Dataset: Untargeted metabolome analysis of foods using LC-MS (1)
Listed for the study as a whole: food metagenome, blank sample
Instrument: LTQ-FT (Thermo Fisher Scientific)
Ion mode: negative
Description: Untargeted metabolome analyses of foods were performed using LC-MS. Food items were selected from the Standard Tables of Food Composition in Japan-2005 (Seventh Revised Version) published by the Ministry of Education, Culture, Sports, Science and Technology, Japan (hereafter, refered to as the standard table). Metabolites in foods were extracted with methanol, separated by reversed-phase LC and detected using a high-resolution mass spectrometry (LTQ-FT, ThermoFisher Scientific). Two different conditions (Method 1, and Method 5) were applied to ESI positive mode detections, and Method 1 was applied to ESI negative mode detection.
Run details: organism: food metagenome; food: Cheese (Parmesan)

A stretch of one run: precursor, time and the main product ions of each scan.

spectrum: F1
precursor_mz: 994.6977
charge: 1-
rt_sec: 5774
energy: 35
Mz: [778.6222,796.5007,797.6805,958.6271,959.6271]
int: [0.03,0.02,0.02,1.00,0.52]

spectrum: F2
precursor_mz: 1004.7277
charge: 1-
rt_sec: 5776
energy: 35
Mz: [633.3850,806.6892,846.3617,903.0953,960.1116,968.7024,986.0044,987.0470]
int: [0.10,0.02,0.04,0.06,0.04,1.00,0.03,0.05]

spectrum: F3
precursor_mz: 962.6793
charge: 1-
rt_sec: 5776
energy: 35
Mz: [355.3933,618.8017,634.7135,637.6404,704.3171,781.5048,788.2739,792.0185,824.7210,944.4573]
int: [0.59,0.16,0.41,0.45,0.67,0.18,0.41,0.57,1.00,0.73]

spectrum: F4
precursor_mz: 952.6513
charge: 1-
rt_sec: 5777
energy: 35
Mz: [754.5690,916.5554]
int: [0.02,1.00]

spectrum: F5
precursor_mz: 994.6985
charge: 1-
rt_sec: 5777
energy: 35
Mz: [778.6632,796.5626,958.5859,959.6166]
int: [0.03,0.03,1.00,0.45]

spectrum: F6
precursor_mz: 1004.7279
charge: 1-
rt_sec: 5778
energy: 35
Mz: [619.6184,806.7408,968.6448]
int: [0.06,0.08,1.00]

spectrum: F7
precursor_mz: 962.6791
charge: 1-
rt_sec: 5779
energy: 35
Mz: [443.3565,601.8697,636.4146,656.4564,708.3359,713.0882,788.8033,799.7063,816.7156,861.7825,900.5863,918.5473,927.2217,944.1353]
int: [0.24,0.14,0.21,0.32,0.31,0.59,0.27,0.90,0.18,1.00,0.58,0.31,0.32,0.83]

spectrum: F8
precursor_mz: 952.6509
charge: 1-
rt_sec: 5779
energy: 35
Mz: [754.6205,916.5608]
int: [0.04,1.00]

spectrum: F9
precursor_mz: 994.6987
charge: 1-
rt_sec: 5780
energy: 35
Mz: [779.5842,796.3903,797.5421,958.7380,959.6624,960.6636]
int: [0.02,0.02,0.02,0.64,1.00,0.29]

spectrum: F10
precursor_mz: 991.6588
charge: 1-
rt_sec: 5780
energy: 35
Mz: [321.1873,368.6761,464.4587,521.0569,660.8760,667.5303,689.1584,825.9755,944.6594,945.3447,972.1262,973.5137]
int: [0.07,0.12,0.10,0.02,0.02,0.05,0.05,0.06,0.04,1.00,0.03,0.08]

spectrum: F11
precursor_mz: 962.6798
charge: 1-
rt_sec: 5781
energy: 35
Mz: [497.7376,695.4474,797.3494,875.3084,887.6432,905.3526,908.5517,917.2328,919.7139]
int: [0.24,0.11,0.23,0.22,0.26,0.29,1.00,0.29,0.32]

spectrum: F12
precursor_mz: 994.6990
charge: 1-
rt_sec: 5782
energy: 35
Mz: [796.6108,797.6132,958.6174,959.6442,960.5923]
int: [0.02,0.03,0.50,1.00,0.32]
